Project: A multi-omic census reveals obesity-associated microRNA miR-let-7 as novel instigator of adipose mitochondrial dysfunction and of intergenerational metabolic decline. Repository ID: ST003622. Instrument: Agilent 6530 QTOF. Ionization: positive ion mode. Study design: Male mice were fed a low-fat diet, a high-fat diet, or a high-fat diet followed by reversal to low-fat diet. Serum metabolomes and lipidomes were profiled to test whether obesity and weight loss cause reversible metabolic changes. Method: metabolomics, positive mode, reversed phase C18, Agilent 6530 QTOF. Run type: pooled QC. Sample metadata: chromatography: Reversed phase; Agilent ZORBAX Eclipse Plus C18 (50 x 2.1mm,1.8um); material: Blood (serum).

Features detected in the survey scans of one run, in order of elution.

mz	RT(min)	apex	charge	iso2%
286.9082	0.87	1.4e3	-	-
192.0804	0.88	1.3e3	-	-
224.8675	0.88	1.8e3	-	-
462.7801	0.88	1.3e3	-	-
534.7249	0.88	9.3e2	-	-
516.7449	0.89	1.6e3	-	-
510.7112	0.89	1.5e3	-	-
452.7531	0.89	1.5e3	-	-
448.7573	0.89	1.4e3	-	-
576.6966	0.89	1.4e3	-	-
578.7018	0.89	1.2e3	-	-
520.7408	0.89	1.1e3	-	-
568.6720	0.89	1.1e3	-	-
210.8884	0.89	1.1e3	-	-
564.6733	0.89	7.0e2	-	-
558.6442	0.89	5.7e2	-	-
112.8958	0.90	1.7e3	-	-
440.7267	0.90	1.7e3	-	-
380.7714	0.90	1.5e3	-	-
235.0583	0.90	1.4e3	-	-
326.8055	0.90	1.4e3	-	-
704.6449	0.90	1.3e3	-	-
566.6704	0.90	9.9e2	-	-
456.7081	0.90	8.6e2	-	-
696.6135	0.90	8.1e2	-	-
684.5866	0.90	6.6e2	-	-
386.7562	0.90	6.2e2	-	-
594.6693	0.90	5.8e2	-	-
940.4565	0.90	5.4e2	-	-
630.6050	0.90	4.1e2	-	-
694.6166	0.90	9.4e2	-	-
114.8936	0.90	9.0e2	-	-
498.6877	0.90	7.5e2	-	-
458.6991	0.90	7.4e2	-	-
626.6282	0.90	6.5e2	-	-
179.0898	0.90	4.7e2	-	-
1014.4788	0.90	4.6e2	-	-
502.6803	0.90	4.1e2	-	-
221.0215	0.91	1.7e3	-	-
524.6919	0.91	7.3e2	-	-
416.0665	0.91	5.6e2	-	-
213.0756	0.91	1.1e3	-	-
364.0530	0.91	1.1e3	-	-
120.0044	0.91	4.8e2	-	-
154.8809	0.92	5.4e2	-	-
248.9994	0.92	1.4e3	-	-
150.0125	0.92	9.2e2	-	-
366.9169	0.92	8.9e2	-	-
480.8388	0.92	4.3e2	-	-
151.0481	0.93	1.8e3	-	-
548.6113	0.93	1.6e3	-	-
316.7777	0.93	1.4e3	-	-
60.0811	0.93	1.4e3	-	-
446.6694	0.93	1.4e3	-	-
207.0143	0.93	1.4e3	-	-
846.5887	0.93	1.3e3	-	-
265.1107	0.93	1.3e3	-	-
564.5879	0.93	1.3e3	-	-
506.6252	0.93	1.2e3	-	-
498.8331	0.93	1.2e3	-	-
178.0604	0.93	1.1e3	-	-
782.4426	0.93	1.1e3	-	-
668.7174	0.93	1.0e3	-	-
461.7792	0.93	1.0e3	-	-
606.5699	0.93	9.5e2	-	-
798.4163	0.93	9.3e2	-	-
904.5450	0.93	9.0e2	-	-
842.5989	0.93	9.0e2	-	-
394.8973	0.93	8.6e2	-	-
185.9593	0.93	8.6e2	-	-
492.6497	0.93	8.6e2	-	-
918.5230	0.93	8.5e2	-	-
796.4198	0.93	8.0e2	-	-
403.8171	0.93	8.0e2	-	-
519.7305	0.93	7.6e2	-	-
540.7875	0.93	6.9e2	-	-
552.6075	0.93	6.9e2	-	-
802.6010	0.93	5.9e2	-	-
622.5409	0.93	5.9e2	-	-
888.5444	0.93	5.2e2	-	-
814.3959	0.93	5.1e2	-	-
443.0685	0.93	4.7e2	-	-
684.7046	0.93	3.8e2	-	-
88.0753	0.93	1.7e3	-	-
388.7102	0.93	1.7e3	-	-
285.9026	0.93	1.6e3	-	-
186.0712	0.93	1.6e3	-	-
312.7830	0.93	1.5e3	-	-
214.8351	0.93	1.5e3	-	-
370.7433	0.93	1.4e3	-	-
84.0448	0.93	1.3e3	-	-
330.7553	0.93	1.3e3	-	-
227.9465	0.93	1.3e3	-	-
408.0039	0.93	1.2e3	-	-
670.7165	0.93	1.2e3	-	-
552.7992	0.93	1.1e3	-	-
350.0484	0.93	1.1e3	-	-
334.9428	0.93	1.1e3	-	-
612.7567	0.93	1.1e3	-	-
343.8628	0.93	1.0e3	-	-
